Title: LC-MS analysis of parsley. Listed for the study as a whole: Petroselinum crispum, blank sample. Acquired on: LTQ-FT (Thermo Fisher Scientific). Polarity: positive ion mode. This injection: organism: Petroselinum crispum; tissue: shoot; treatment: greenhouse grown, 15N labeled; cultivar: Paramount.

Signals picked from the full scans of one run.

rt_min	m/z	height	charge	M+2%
14.52	526.246	3.0e4	-	-
14.52	650.068	2.6e4	-	-
14.56	355.082	2.6e4	-	-
14.59	723.194	4.3e4	-	-
14.59	361.147	2.6e4	-	-
14.71	183.086	6.4e4	-	-
14.71	581.588	2.7e4	-	-
14.71	526.201	2.5e4	-	-
14.74	613.900	2.4e4	-	-
14.78	357.147	2.5e4	-	-
14.78	480.473	2.3e4	-	-
14.81	493.171	5.1e4	1	-
14.81	581.591	3.1e4	-	-
14.81	526.202	2.7e4	-	-
14.88	704.223	2.3e4	1	-
14.91	581.607	2.4e4	-	-
14.94	702.265	4.1e4	-	-
14.94	650.034	2.6e4	-	-
14.97	526.222	2.6e4	-	-
15.04	581.632	2.5e4	-	-
15.11	581.641	2.5e4	-	-
15.11	526.244	2.3e4	-	-
15.14	230.990	8.9e4	-	-
15.14	526.251	2.4e4	-	-
15.18	526.230	2.7e4	-	-
15.21	210.060	4.7e4	-	-
15.21	581.622	2.6e4	-	-
15.24	573.106	4.2e4	-	-
15.31	230.990	9.1e4	1	10
15.31	650.022	2.6e4	-	-
15.34	552.176	3.6e4	1	-
15.34	438.980	3.0e4	1	-
15.34	581.601	2.9e4	-	-
15.37	210.061	9.0e4	1	-
15.37	423.017	4.3e4	-	-
15.40	589.069	3.4e4	-	-
15.44	581.608	2.9e4	-	-
15.44	526.217	2.7e4	-	-
15.44	650.030	2.5e4	-	-
15.47	361.153	3.7e4	-	-
15.50	210.061	8.2e4	1	-
15.54	210.060	8.3e4	1	-
15.57	581.623	2.6e4	-	-
15.57	526.229	2.4e4	-	-
15.74	581.633	2.7e4	-	-
15.74	526.242	2.6e4	-	-
15.94	183.086	5.9e4	-	-
16.15	183.086	5.7e4	-	-
16.83	581.608	2.4e4	-	-
16.83	526.222	2.3e4	-	-
16.87	183.086	6.0e4	-	-
16.90	581.599	2.4e4	-	-
16.93	526.207	2.4e4	-	-
17.31	183.086	5.9e4	-	-
17.38	183.086	5.7e4	-	-
17.69	183.086	5.9e4	-	-
18.22	183.086	6.1e4	-	-
19.01	525.194	3.3e4	-	-
19.31	183.086	5.3e4	-	-
19.35	360.150	3.1e4	-	-
19.45	183.086	5.0e4	-	-
19.88	183.086	5.7e4	-	-
20.19	183.086	5.8e4	1	-
20.23	522.202	4.4e4	1	-
20.43	316.160	8.6e4	1	-
20.43	481.204	4.1e4	1	-
20.43	337.089	2.6e4	-	-
20.47	183.086	5.3e4	-	-
20.50	581.611	3.4e4	-	-
20.50	650.035	3.3e4	-	-
20.50	526.221	3.2e4	-	-
20.50	613.924	2.8e4	-	-
20.53	607.208	1.2e5	1	-
20.53	575.156	1.0e5	-	-
20.53	917.281	8.7e4	-	-
20.53	624.234	6.5e4	-	-
20.53	931.261	6.1e4	-	-
20.53	353.055	4.9e4	-	-
20.53	449.182	4.8e4	-	-
20.53	579.198	4.8e4	-	-
20.53	621.187	3.2e4	-	-
20.53	339.092	2.9e4	-	-
20.53	265.081	2.6e4	-	-
20.53	419.169	2.6e4	-	-
20.53	286.149	2.6e4	-	-
20.53	690.667	2.5e4	-	-
20.53	736.705	2.5e4	-	-
20.56	671.095	1.1e5	1	-
20.56	387.145	7.3e4	-	-
20.56	581.640	3.7e4	-	-
20.56	526.244	3.6e4	-	-
20.56	638.213	3.6e4	1	-
20.56	650.064	3.3e4	-	-
20.56	653.197	3.2e4	-	-
20.56	613.950	3.1e4	-	-
20.56	670.098	3.0e4	-	-
20.56	480.487	2.4e4	-	-
20.59	581.618	3.1e4	-	-
20.59	650.041	2.7e4	-	-
20.59	526.227	2.7e4	-	-
20.59	613.931	2.6e4	-	-
20.68	360.150	6.0e4	1	-
20.68	525.194	2.4e4	-	-
20.71	222.061	5.5e4	-	-
20.75	387.105	1.1e5	1	-
20.78	210.060	5.5e4	-	-
20.81	210.060	6.0e4	1	-
20.85	375.105	5.1e4	1	-
20.98	314.144	4.8e4	1	-
20.98	479.188	4.2e4	1	-
21.15	183.086	3.8e4	-	-
21.22	183.086	4.5e4	-	-
21.29	333.131	1.0e5	1	-
21.49	421.183	3.1e4	1	-
21.56	371.204	3.4e4	1	-
21.56	256.139	3.3e4	1	-
21.66	183.086	3.9e4	-	-
22.25	183.086	4.2e4	-	-
22.45	226.128	2.4e4	1	-
22.59	183.086	4.1e4	-	-
22.70	307.079	3.7e4	-	-
23.50	183.086	4.1e4	-	-
24.02	183.086	3.5e4	-	-
24.12	497.272	4.1e4	1	-
24.15	413.227	2.8e4	1	57
24.15	581.592	2.5e4	-	-
24.25	385.219	5.2e4	1	-
24.29	650.019	3.4e4	-	-
24.29	613.909	2.9e4	-	-
24.29	526.223	2.6e4	-	-
24.29	133.099	2.5e4	-	-
24.29	581.610	2.5e4	-	-
24.32	581.600	3.7e4	-	-
24.32	526.212	3.4e4	-	-
24.32	480.455	2.6e4	-	-
24.32	552.516	2.5e4	-	-
24.32	357.134	2.5e4	-	-
24.32	690.646	2.4e4	-	-
24.32	736.688	2.3e4	-	-
24.36	445.240	4.0e4	1	-
24.39	383.204	1.1e5	1	-
24.42	581.562	2.4e4	-	-
24.48	526.196	2.4e4	-	-
24.58	183.086	3.3e4	-	-
24.61	183.078	3.4e4	-	-
24.61	183.077	2.6e4	-	-
24.72	183.078	1.2e5	1	-
24.72	435.199	2.5e4	1	-
24.75	573.194	3.4e4	1	-
24.75	365.149	2.6e4	1	-
24.78	351.105	5.0e4	1	7
24.78	547.251	4.6e4	1	-
24.78	495.220	3.1e4	1	-
24.82	183.078	1.1e5	1	-
24.82	256.139	3.6e4	1	-
24.82	526.217	2.4e4	-	-
24.82	284.170	2.4e4	-	-
24.95	358.207	6.4e4	1	-
25.02	183.086	3.1e4	-	-
25.02	526.223	2.5e4	-	-
25.05	581.613	2.7e4	-	-
25.05	429.246	2.3e4	-	-
25.12	503.246	3.4e4	1	-
25.12	581.624	2.7e4	-	-
25.12	526.233	2.6e4	-	-
25.12	650.049	2.5e4	-	-
25.21	445.240	7.0e4	1	-
25.21	509.235	2.8e4	1	-
25.25	383.204	2.4e4	1	-
25.28	544.115	2.4e4	-	-
25.31	497.272	2.5e4	1	-
25.31	526.214	2.3e4	-	-
25.35	542.115	2.9e4	-	-
25.42	358.207	5.6e4	-	-
25.45	183.086	3.2e4	-	-
25.52	485.093	3.1e4	1	-
25.56	649.218	5.8e4	1	4
25.56	666.245	4.3e4	1	-
25.56	349.108	2.4e4	-	-
25.63	358.207	7.2e4	1	-
25.63	270.155	3.4e4	-	-
25.70	382.207	6.1e4	-	-
25.73	351.105	2.6e4	-	-
25.76	358.170	6.3e4	1	-
25.85	680.223	7.1e4	1	7
25.85	663.197	3.5e4	1	-
25.95	394.170	4.7e4	1	-
26.02	297.208	1.1e5	1	-
26.19	405.131	2.5e4	-	-
26.29	385.139	4.0e4	1	10
26.40	423.108	4.4e4	1	-
26.43	358.207	1.2e5	1	-
26.43	330.176	1.1e5	1	-
26.43	351.105	9.6e4	1	8
26.43	313.149	3.4e4	1	-
26.43	335.131	2.9e4	-	-
26.50	183.086	3.4e4	-	-
26.54	268.139	2.6e4	-	-
26.57	282.155	5.0e4	1	-
26.64	408.150	3.4e4	1	-
